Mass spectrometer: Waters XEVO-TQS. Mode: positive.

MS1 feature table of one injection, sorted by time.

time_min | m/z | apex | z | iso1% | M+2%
2.70 | 181.716 | 7.1e6 | - | - | -
2.70 | 182.548 | 6.7e6 | - | - | -
2.70 | 181.651 | 5.8e6 | - | - | -
2.70 | 222.507 | 4.4e6 | - | - | -
2.70 | 178.257 | 3.9e6 | - | - | -
2.70 | 74.254 | 3.3e6 | - | - | -
2.70 | 144.060 | 3.3e6 | - | - | -
2.70 | 174.095 | 3.3e6 | - | - | -
2.70 | 337.255 | 3.1e6 | - | - | -
2.70 | 127.602 | 3.1e6 | - | - | -
2.70 | 178.065 | 3.0e6 | - | - | -
2.74 | 182.036 | 1.1e7 | - | - | -
2.74 | 182.100 | 1.1e7 | - | - | -
2.74 | 182.356 | 1.0e7 | - | - | -
2.74 | 182.292 | 9.6e6 | - | - | -
2.74 | 182.228 | 9.5e6 | - | - | -
2.74 | 182.164 | 9.2e6 | - | - | -
2.74 | 181.844 | 8.3e6 | - | - | -
2.74 | 181.908 | 8.1e6 | - | - | -
2.74 | 182.420 | 7.5e6 | - | - | -
2.74 | 181.780 | 6.7e6 | - | - | -
2.74 | 252.796 | 2.8e6 | - | - | -
2.74 | 196.636 | 2.6e6 | - | - | -
2.77 | 267.460 | 3.8e6 | - | - | -
2.77 | 250.875 | 2.8e6 | - | - | -
2.80 | 139.962 | 1.1e7 | - | - | -
2.80 | 139.834 | 9.8e6 | - | - | -
2.80 | 140.026 | 8.2e6 | - | - | -
2.80 | 140.090 | 8.2e6 | - | - | -
2.80 | 139.898 | 7.9e6 | - | - | -
2.80 | 140.154 | 7.7e6 | - | - | -
2.80 | 139.577 | 6.7e6 | - | - | -
2.80 | 139.642 | 6.7e6 | - | - | -
2.80 | 200.222 | 2.3e6 | - | - | -
2.80 | 128.755 | 2.0e6 | - | - | -
2.84 | 200.094 | 3.1e6 | - | - | -
2.84 | 171.918 | 2.9e6 | - | - | -
2.84 | 279.754 | 2.6e6 | - | - | -
2.84 | 199.902 | 2.3e6 | - | - | -
2.84 | 188.760 | 2.2e6 | - | - | -
